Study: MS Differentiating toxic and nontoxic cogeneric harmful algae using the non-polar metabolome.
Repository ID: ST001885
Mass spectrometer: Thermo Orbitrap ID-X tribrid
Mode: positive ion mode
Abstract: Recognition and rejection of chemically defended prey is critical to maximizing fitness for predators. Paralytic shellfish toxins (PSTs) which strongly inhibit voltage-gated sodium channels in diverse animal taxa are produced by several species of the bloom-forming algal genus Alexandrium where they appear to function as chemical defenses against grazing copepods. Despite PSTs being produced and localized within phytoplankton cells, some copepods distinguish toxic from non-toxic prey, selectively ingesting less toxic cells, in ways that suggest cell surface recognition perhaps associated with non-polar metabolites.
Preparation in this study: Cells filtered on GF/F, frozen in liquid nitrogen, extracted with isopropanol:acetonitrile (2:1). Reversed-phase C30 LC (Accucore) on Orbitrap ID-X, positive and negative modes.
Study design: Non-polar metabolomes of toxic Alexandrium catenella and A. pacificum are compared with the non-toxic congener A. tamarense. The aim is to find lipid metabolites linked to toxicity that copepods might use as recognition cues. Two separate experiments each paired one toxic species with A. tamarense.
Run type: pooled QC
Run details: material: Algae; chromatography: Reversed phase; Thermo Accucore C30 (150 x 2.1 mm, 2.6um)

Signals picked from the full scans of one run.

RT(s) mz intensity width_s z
226 797.518 9.9e5 4 1
226 922.677 6.0e5 5 1
227 656.525 4.5e6 2 1
227 792.563 2.4e6 5 1
227 937.586 1.8e6 3 1
227 1243.909 1.3e6 2 1
227 627.460 9.0e5 3 -
227 636.520 8.3e5 3 1
227 624.462 5.7e5 4 1
227 650.536 5.5e5 4 1
227 611.467 1.9e6 5 -
227 842.651 8.6e5 4 1
227 907.558 8.0e5 5 -
227 712.573 7.1e5 2 -
227 593.457 6.3e5 3 -
228 1434.048 9.3e5 2 -
228 622.504 5.7e5 3 1
228 881.610 3.0e6 3 1
228 687.534 8.7e5 7 -
228 812.598 6.7e5 3 -
229 576.462 3.9e6 6 1
229 1622.182 1.6e6 5 -
229 1609.185 1.5e6 6 -
231 692.531 4.5e6 4 1
231 738.528 3.1e6 3 1
231 807.083 1.7e6 6 -
231 794.202 1.5e6 6 -
231 1850.491 6.9e5 7 -
231 200.276 6.6e5 6 -
231 808.098 9.7e5 5 -
231 795.191 6.5e5 6 -
231 200.277 6.2e5 4 -
232 173.449 2.9e6 7 -
232 764.543 2.4e6 4 1
232 1623.185 2.4e6 5 -
232 602.478 2.0e6 3 1
232 1500.168 1.4e6 3 1
232 1610.188 1.8e6 3 1
232 575.503 5.9e5 6 -
233 699.502 2.6e6 4 -
233 396.420 2.4e6 7 -
233 397.423 1.0e6 3 -
233 173.448 1.7e6 9 -
233 928.636 1.5e6 3 1
234 1481.069 2.1e6 4 1
234 333.242 1.4e6 3 -
234 728.567 1.3e6 3 -
234 744.599 1.2e6 4 1
234 661.483 3.0e6 4 1
234 446.420 7.1e5 2 -
235 690.509 3.3e6 4 1
235 768.578 2.4e6 4 1
235 726.531 1.3e6 4 -
235 840.635 1.0e6 4 1
235 745.502 1.0e6 4 1
235 767.484 7.5e5 3 1
235 622.504 6.9e5 4 -
235 769.565 6.8e5 2 -
235 768.562 2.1e6 4 1
235 726.588 1.8e6 4 1
235 1343.940 1.6e6 3 1
235 573.488 1.6e6 4 -
235 834.220 1.1e6 3 -
235 782.593 9.7e5 4 1
235 858.645 8.2e5 4 -
235 852.677 6.9e5 2 1
235 940.687 6.7e5 3 -
235 700.442 5.8e5 3 -
236 588.499 1.4e6 4 1
236 765.539 7.3e5 4 1
237 618.476 2.7e6 4 1
237 705.520 9.5e5 4 1
237 712.572 6.4e5 4 1
237 816.635 6.9e5 4 1
238 839.528 2.6e6 5 1
238 862.604 8.7e5 4 1
238 371.316 7.3e5 9 -
238 924.692 6.2e5 5 -
238 982.646 4.2e6 5 1
238 471.404 1.8e6 4 1
238 488.431 1.6e6 4 1
238 806.570 8.8e5 4 1
238 987.601 7.8e5 4 1
238 728.604 5.5e5 5 -
239 516.462 2.7e6 4 1
239 644.492 1.0e6 5 1
239 832.586 9.3e5 4 1
239 558.509 7.2e5 4 1
239 774.549 5.5e5 5 1
239 752.567 3.5e6 5 1
239 895.844 7.8e5 4 1
240 470.504 4.0e6 4 1
240 469.484 1.7e6 4 1
240 498.536 1.6e6 4 -
240 936.991 1.2e6 4 1
240 522.597 9.5e5 4 -
240 683.544 8.1e5 6 1
240 483.500 6.9e5 3 1
240 562.504 5.4e5 3 -
240 794.578 2.8e6 4 1
240 786.588 1.0e6 4 1
240 882.615 8.4e5 4 1
240 871.868 8.2e5 3 1
240 941.528 6.8e5 4 1
240 1061.922 6.4e5 4 1
241 659.465 2.3e6 4 1
241 447.428 2.0e6 4 1
241 860.588 1.6e6 5 1
241 1007.873 1.3e6 4 1
241 799.534 7.7e5 4 1
241 985.891 7.1e5 4 1
241 1083.904 5.5e5 3 1
242 536.165 1.9e6 4 1
242 682.541 1.5e6 5 -
242 815.724 1.2e6 6 1
242 561.451 1.0e6 4 1
242 822.586 9.2e5 6 -
242 606.509 7.3e5 6 -
242 499.539 6.1e5 4 -
242 583.433 3.3e6 4 1
242 744.562 2.4e6 4 1
242 633.449 1.8e6 4 1
242 808.651 8.6e5 4 1
242 656.582 7.7e5 7 1
242 1143.878 7.2e5 3 1
242 656.525 6.2e5 6 1
242 632.493 6.0e5 4 1
243 1026.320 2.7e6 4 1
243 633.507 9.3e5 4 1
243 842.651 9.2e5 4 1
243 749.518 9.0e5 4 1
243 754.583 7.1e5 4 1
243 845.586 6.1e5 4 1
243 658.508 1.7e6 4 1
243 913.586 8.7e5 4 1
243 1025.300 8.2e5 3 1
243 628.551 6.0e5 6 1
244 675.534 1.6e6 4 1
244 760.557 1.0e6 7 1
244 631.491 9.4e5 8 -
244 852.635 8.4e5 5 1
244 656.582 7.1e5 2 -
245 655.570 1.1e6 7 -
245 817.510 2.0e6 5 1
245 752.604 1.8e6 4 1
245 1194.818 8.6e5 4 1
245 840.587 8.2e5 5 -
246 604.494 1.1e6 5 1
246 654.567 2.6e6 7 -
246 674.536 1.6e6 4 1
246 760.609 1.6e6 4 1
246 609.509 1.0e6 6 1
246 701.550 6.8e5 5 1
246 702.567 6.3e5 4 1
246 448.451 5.7e5 4 1
246 648.520 5.4e5 12 -
247 626.535 2.1e6 6 1
247 1500.050 1.2e6 3 1
247 1499.046 7.7e5 3 -
247 924.693 7.2e5 5 1
248 588.499 1.3e6 6 1
248 696.614 7.0e5 6 1
248 687.498 1.8e6 4 1
248 731.536 1.7e6 4 1
248 1395.971 1.2e6 4 1
248 451.462 1.0e6 4 1
248 359.258 7.5e5 4 -
248 570.488 7.3e5 4 1
249 794.578 2.5e6 4 -
249 780.562 2.2e6 3 1
249 708.556 1.2e6 4 1
249 949.568 1.2e6 4 1
249 725.454 8.8e5 5 1
249 752.544 8.2e5 4 1
249 838.571 4.4e6 4 1
250 814.619 3.9e6 5 1
250 658.541 1.3e6 9 1
250 566.478 5.5e5 4 1
250 778.547 9.6e5 4 1
251 800.528 1.2e6 4 1
251 712.583 7.7e5 5 1
251 930.645 1.7e6 4 1
251 790.538 1.3e6 5 1
251 689.507 8.8e5 6 -
252 826.619 2.2e6 6 1
252 1000.724 1.7e6 4 1
252 512.551 1.7e6 4 1
252 958.676 1.7e6 4 1
252 1014.739 1.1e6 4 1
252 602.478 9.2e5 6 1
252 764.625 8.7e5 4 1
253 425.447 3.7e6 4 1
253 628.494 1.5e6 6 1
253 526.567 8.4e5 4 1
253 788.565 5.9e5 4 1
253 780.596 5.4e5 4 1
254 766.583 2.8e6 5 1
254 635.465 1.9e6 8 1
254 764.544 1.3e6 6 1
254 862.251 1.1e6 7 1
254 636.520 5.6e5 5 -
255 576.499 1.1e6 4 1
256 609.449 2.3e6 6 1
256 714.588 1.6e6 4 1
256 632.525 1.2e6 6 1
256 1271.940 1.0e6 4 1
256 518.478 5.9e5 3 1
256 663.499 3.4e6 4 1
256 335.258 2.2e6 4 1
256 802.619 1.8e6 4 1
256 784.630 1.4e6 4 1
256 645.488 1.4e6 3 1
256 587.467 9.3e5 4 -
256 1094.844 8.2e5 4 1
256 638.608 6.5e5 4 1
256 625.552 5.8e5 4 1
256 753.468 5.7e5 6 1
257 775.533 4.5e6 4 1
257 1347.971 2.4e6 4 1
257 707.536 1.8e6 5 1
257 701.454 1.1e6 6 1
258 798.609 8.0e5 5 1
258 970.683 2.1e6 4 1
258 690.507 1.5e6 5 1
258 768.635 1.5e6 6 1
258 436.342 1.3e6 19 -
258 810.573 1.1e6 4 1
258 827.599 7.7e5 4 1
259 651.567 1.1e6 7 -
259 774.253 8.5e5 4 1
260 602.514 9.8e5 7 1
260 668.619 9.3e5 4 1
260 694.505 7.0e5 4 -
260 716.523 5.9e5 6 1
261 633.524 6.6e5 3 1
261 588.466 9.3e5 5 1
261 675.571 7.5e5 3 1
262 828.635 1.7e6 5 1
262 677.583 6.5e5 6 -
263 803.484 7.1e5 6 1
263 1448.003 3.2e6 4 1
263 935.553 2.0e6 4 1
263 562.483 7.5e5 6 1
264 713.514 3.8e6 4 1
264 757.552 3.3e6 5 1
264 706.541 2.1e6 4 1
264 800.619 1.3e6 4 1
264 371.316 1.2e6 17 -
264 815.638 9.1e5 4 1
264 1443.047 9.0e5 3 1
264 814.635 8.8e5 5 -
264 786.603 7.4e5 3 1
264 718.541 6.2e5 5 -
264 385.274 3.0e6 4 1
264 894.682 2.3e6 4 1
264 695.504 1.4e6 3 1
265 751.470 1.6e6 8 1
265 715.566 1.6e6 4 1
265 592.650 1.3e6 4 1
265 698.539 7.3e5 5 1
265 774.548 6.2e5 5 -
265 932.661 3.8e6 4 1
265 563.467 2.7e6 6 1
265 545.457 1.8e6 6 1
265 608.525 1.5e6 6 -
265 1297.956 1.5e6 6 1
265 614.481 1.2e6 4 -
265 677.619 9.3e5 4 1
265 960.692 8.8e5 5 1
265 965.600 8.8e5 8 1
265 1303.021 7.6e5 4 1
265 173.449 6.8e5 7 -
265 392.288 6.7e5 9 -
266 1002.739 1.5e6 4 1
266 1325.003 1.1e6 4 1
266 1016.755 8.7e5 5 1
267 761.677 1.9e6 6 1
267 569.435 1.7e6 4 1
267 908.239 1.5e6 4 1
267 635.572 8.2e5 5 -
267 609.528 7.6e5 6 -
267 1147.909 2.4e6 4 1
267 605.525 1.2e6 6 1
267 1180.021 1.1e6 3 1
267 577.519 8.0e5 6 -
267 936.270 6.2e5 2 1
267 1072.699 6.1e5 3 1
268 369.352 1.1e6 6 1
268 1174.956 1.1e6 4 1
268 733.645 1.0e6 6 1
268 1202.003 5.8e5 3 1
269 771.573 1.5e6 4 -
269 289.216 9.3e5 9 1
269 825.549 3.7e6 3 1
269 603.535 2.2e6 4 1
269 775.549 2.2e6 5 1
269 797.531 1.9e6 4 1
269 1098.715 1.1e6 5 1
269 749.533 7.0e5 4 1
269 912.635 5.9e5 9 1
270 661.480 3.4e6 3 1
270 846.609 2.1e6 5 1
270 606.509 1.8e6 3 1
270 681.528 1.3e6 3 1
270 772.573 1.3e6 6 -
270 851.564 1.1e6 3 1
270 592.494 9.8e5 4 1
270 611.465 7.2e5 3 1
270 597.449 5.6e5 2 -
270 595.472 1.1e6 2 -
270 1197.924 7.5e5 4 1
270 694.541 5.7e5 5 1
271 609.449 4.6e6 6 1
271 668.525 1.3e6 5 1
271 1224.972 7.6e5 3 1
271 640.530 6.1e5 4 -
271 1221.924 2.3e6 4 1
271 569.456 8.9e5 3 1
271 173.449 7.3e5 4 -
271 926.266 7.0e5 5 1
272 595.472 3.6e6 4 1
272 651.439 2.4e6 6 1
272 631.540 1.1e6 7 1
272 587.467 7.2e5 5 1
272 682.541 4.2e6 4 1
272 814.619 1.1e6 4 1
272 568.494 9.9e5 5 1
272 802.610 8.9e5 3 -
272 773.576 7.0e5 3 -
272 173.448 6.9e5 3 -
272 311.237 6.3e5 5 -
272 1242.984 5.5e5 7 1
273 720.562 3.7e6 4 1
273 850.617 2.3e6 5 1
273 750.586 1.9e6 4 1
273 725.518 8.9e5 4 1
273 313.274 7.6e5 6 1
273 1363.061 7.0e5 3 1
274 848.588 9.4e5 3 1
274 1100.319 6.5e5 4 -
274 703.452 5.6e5 6 1
275 1100.339 2.8e6 5 1
275 659.544 4.1e6 8 1
275 424.451 3.6e6 6 1
275 756.599 1.2e6 4 1
276 717.651 6.5e5 4 1
277 736.609 2.6e6 5 1
277 774.609 1.2e6 4 1
277 1129.685 4.1e6 5 1
277 780.635 9.1e5 5 1
278 754.619 3.3e6 5 1
278 661.480 1.6e6 6 1
278 684.556 1.2e6 6 1
278 784.588 7.1e5 5 1
278 761.512 5.8e5 5 1
279 756.556 2.7e6 5 1
280 632.525 3.7e6 5 1
280 806.614 1.1e6 6 1
280 797.589 7.6e5 5 1
280 492.405 6.6e5 12 1
280 760.588 4.4e6 4 1
280 637.480 8.5e5 5 1
281 737.512 4.1e6 4 1
281 478.389 1.3e6 14 -
281 450.467 1.2e6 5 1
281 958.734 6.8e5 7 1
281 1004.755 6.2e5 4 1
281 934.677 5.6e5 5 1
281 436.342 1.3e6 14 1
281 986.708 6.0e5 7 -
282 550.629 3.8e6 4 1
282 707.703 9.4e5 7 1
282 508.582 5.6e5 4 1
282 649.588 1.4e6 4 1
282 958.677 1.0e6 6 1
282 691.635 8.5e5 4 1
282 705.651 5.7e5 4 1
283 535.433 4.2e6 4 1
283 626.512 3.9e6 5 1
283 949.605 1.4e6 4 1
283 1138.956 9.9e5 3 1
283 1028.755 9.0e5 7 1
283 1047.878 3.3e6 4 1
283 749.677 1.1e6 6 1
283 530.478 8.3e5 4 1
285 987.904 7.6e5 4 1
285 780.575 1.3e6 6 1
286 775.692 1.6e6 6 1
286 475.460 1.5e6 6 1
286 1123.909 5.6e5 4 1
286 908.239 4.7e6 5 1
286 843.755 1.2e6 6 1
286 949.568 5.9e5 7 1
287 498.536 3.6e6 5 1
287 880.666 2.6e6 5 1
287 526.567 1.4e6 4 1
287 936.270 1.3e6 4 1
287 993.053 1.0e6 4 1
287 703.470 5.4e5 5 1
287 710.572 4.5e6 4 1
